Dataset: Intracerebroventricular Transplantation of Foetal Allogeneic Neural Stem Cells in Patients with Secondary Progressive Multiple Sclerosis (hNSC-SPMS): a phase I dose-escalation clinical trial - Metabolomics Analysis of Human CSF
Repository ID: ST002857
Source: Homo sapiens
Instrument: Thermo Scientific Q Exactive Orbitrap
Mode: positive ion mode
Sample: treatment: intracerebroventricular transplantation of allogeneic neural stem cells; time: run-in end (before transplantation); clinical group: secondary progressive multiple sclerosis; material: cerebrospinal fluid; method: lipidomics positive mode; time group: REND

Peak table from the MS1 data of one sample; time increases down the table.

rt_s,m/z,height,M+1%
48,546.3048,3.8e4,-
48,457.1718,3.5e4,-
48,148.1331,3.5e4,-
48,612.1645,2.9e4,-
48,369.2619,2.8e4,-
48,157.0971,2.4e4,-
48,508.1887,2.2e4,-
50,455.2530,9.9e4,-
50,404.9929,7.4e4,-
50,431.0038,5.4e4,-
50,515.2744,4.8e4,-
50,300.2891,4.6e4,-
50,517.2914,3.7e4,-
50,446.9810,2.4e4,-
51,142.0348,1.7e5,-
51,222.0550,9.9e4,-
51,389.0151,8.0e4,38
51,349.0004,6.9e4,-
51,471.0181,4.6e4,-
51,183.0978,4.0e4,-
51,260.0803,3.9e4,-
51,513.0061,3.7e4,-
51,209.1283,3.0e4,-
51,307.0625,2.7e4,-
51,184.1332,2.5e4,-
52,241.0857,2.3e5,-
52,183.0614,1.1e5,-
52,486.9950,5.3e4,-
52,255.2315,2.9e4,-
52,364.9787,2.4e4,-
52,218.0328,2.4e4,-
52,503.0848,2.3e4,-
53,420.9699,3.0e4,-
55,353.0694,6.2e4,-
55,155.1178,2.4e4,-
55,635.1481,1.7e4,-
56,202.0559,4.4e4,-
56,204.0900,3.9e4,-
56,597.1998,3.8e4,-
56,160.0454,3.7e4,-
56,443.2534,2.9e4,-
56,379.1305,2.8e4,-
56,397.1412,2.5e4,-
56,182.0662,2.0e4,-
56,154.0837,1.9e4,-
57,158.0124,1.1e5,-
57,199.0753,3.9e4,-
59,486.0947,8.5e4,-
59,199.0389,5.5e4,-
59,228.2686,4.7e4,-
59,221.0869,4.3e4,-
59,301.1405,4.1e4,-
59,368.0716,2.3e4,-
59,323.0396,2.0e4,-
59,457.1982,1.9e4,-
60,179.0762,4.3e4,-
60,427.0885,3.2e4,-
60,280.9540,2.8e4,-
60,489.2243,2.7e4,-
60,381.1667,2.2e4,-
60,505.1984,2.0e4,-
61,521.1834,2.5e4,-
61,242.0891,2.4e4,-
61,160.1332,2.1e4,-
61,261.1545,1.8e4,-
62,244.1029,1.0e5,-
62,429.0469,8.0e4,-
62,203.0931,2.5e4,-
62,319.0550,2.1e4,-
62,347.0046,2.0e4,-
62,439.1870,1.7e4,-
64,202.1286,5.5e4,-
64,322.9895,5.4e4,-
64,487.2801,4.0e4,-
64,327.0946,3.3e4,-
64,363.1561,2.3e4,-
64,437.2724,2.3e4,-
64,146.1539,2.1e4,-
64,471.2140,1.9e4,-
64,162.0665,1.8e4,-
64,219.0540,1.8e4,-
64,613.1642,1.7e4,-
65,487.0919,1.7e5,40
65,167.0484,1.2e5,-
65,503.0656,8.8e4,45
65,465.1098,5.9e4,-
65,385.1193,5.8e4,-
65,331.1881,4.8e4,-
65,158.0488,4.7e4,-
65,407.1010,4.0e4,-
65,313.2737,2.7e4,-
65,197.1285,2.5e4,-
65,350.0017,2.4e4,-
65,139.0178,2.2e4,-
65,301.0443,2.1e4,-
65,364.0160,2.1e4,-
65,338.9674,2.0e4,-
65,225.1960,1.8e4,-
66,448.0995,4.1e4,-
66,201.0970,2.9e4,-
66,241.0493,2.8e4,-
66,328.0905,2.4e4,-
66,489.1461,2.4e4,-
66,239.1488,2.3e4,-
66,154.1220,1.9e4,-
68,367.0701,6.1e4,-
68,642.2095,2.5e4,-
68,347.1212,2.3e4,-
68,172.0967,1.9e4,-
69,327.2526,7.4e4,-
69,262.1496,3.7e4,-
69,218.1064,3.3e4,-
69,282.0135,2.7e4,-
69,205.0859,2.5e4,-
70,359.0560,1.7e5,-
70,413.0612,1.2e5,-
70,419.0650,1.1e5,-
70,435.0420,4.7e4,-
71,230.9806,2.6e5,-
71,251.0030,2.5e5,-
71,288.0785,2.4e5,-
71,253.9963,2.0e5,-
71,290.0580,1.3e5,-
71,247.0117,1.2e5,-
71,272.0475,9.6e4,-
71,291.0556,9.4e4,-
71,273.0271,8.1e4,-
71,177.1019,6.8e4,-
71,310.0955,5.9e4,-
71,327.1469,4.9e4,-
73,192.0911,2.8e5,-
73,208.0309,2.7e5,-
73,415.0866,2.7e5,-
73,153.0032,2.6e5,-
73,230.9980,2.5e5,-
73,266.9978,2.5e5,-
73,267.0341,2.4e5,-
73,303.0550,2.4e5,-
73,194.0298,2.3e5,-
73,253.0159,2.3e5,-
73,193.0501,2.0e5,-
73,254.0139,2.0e5,-
73,170.0341,2.0e5,-
73,192.9795,1.9e5,-
73,473.0992,1.9e5,-
73,177.1257,1.8e5,-
73,270.0674,1.8e5,-
73,268.0887,1.8e5,-
73,133.0131,1.7e5,-
73,153.0208,1.7e5,-
73,194.0473,1.7e5,-
73,289.0758,1.7e5,-
73,308.0251,1.6e5,-
73,271.0652,1.5e5,-
73,171.0314,1.3e5,-
73,433.0625,1.2e5,-
73,235.1178,1.1e5,-
73,134.6398,1.1e5,-
73,208.0395,1.1e5,-
73,438.6152,9.7e4,-
73,291.0377,9.3e4,-
73,176.9847,8.7e4,-
73,273.0449,8.1e4,-
73,268.0661,7.9e4,-
73,178.4756,7.3e4,-
73,447.1641,6.5e4,-
73,265.0184,5.2e4,-
73,166.0543,4.9e4,-
73,515.0662,4.5e4,-
73,186.1488,4.3e4,-
73,485.2725,4.3e4,-
73,461.2891,4.1e4,-
73,467.2616,4.0e4,-
74,186.0793,2.8e5,-
74,361.0074,1.4e5,-
74,455.2531,1.3e5,-
74,473.0809,1.2e5,-
74,237.0790,9.7e4,-
74,308.1162,9.1e4,-
74,533.1383,8.7e4,-
74,489.0578,8.6e4,-
74,421.0631,4.8e4,-
74,333.0848,4.6e4,-
75,185.0821,2.1e5,14
75,411.2500,1.5e5,-
75,431.3474,1.4e5,-
75,397.2922,1.1e5,-
75,170.1174,1.1e5,-
75,382.0437,1.0e5,-
75,140.9856,7.7e4,-
75,265.2522,7.6e4,-
75,374.2981,5.3e4,-
75,128.1070,4.4e4,-
75,358.3029,3.9e4,-
76,390.3206,1.3e5,-
76,342.0711,6.8e4,-
76,419.2616,5.1e4,-
78,367.0698,7.3e4,-
78,248.0047,4.0e4,-
78,204.9932,3.2e4,-
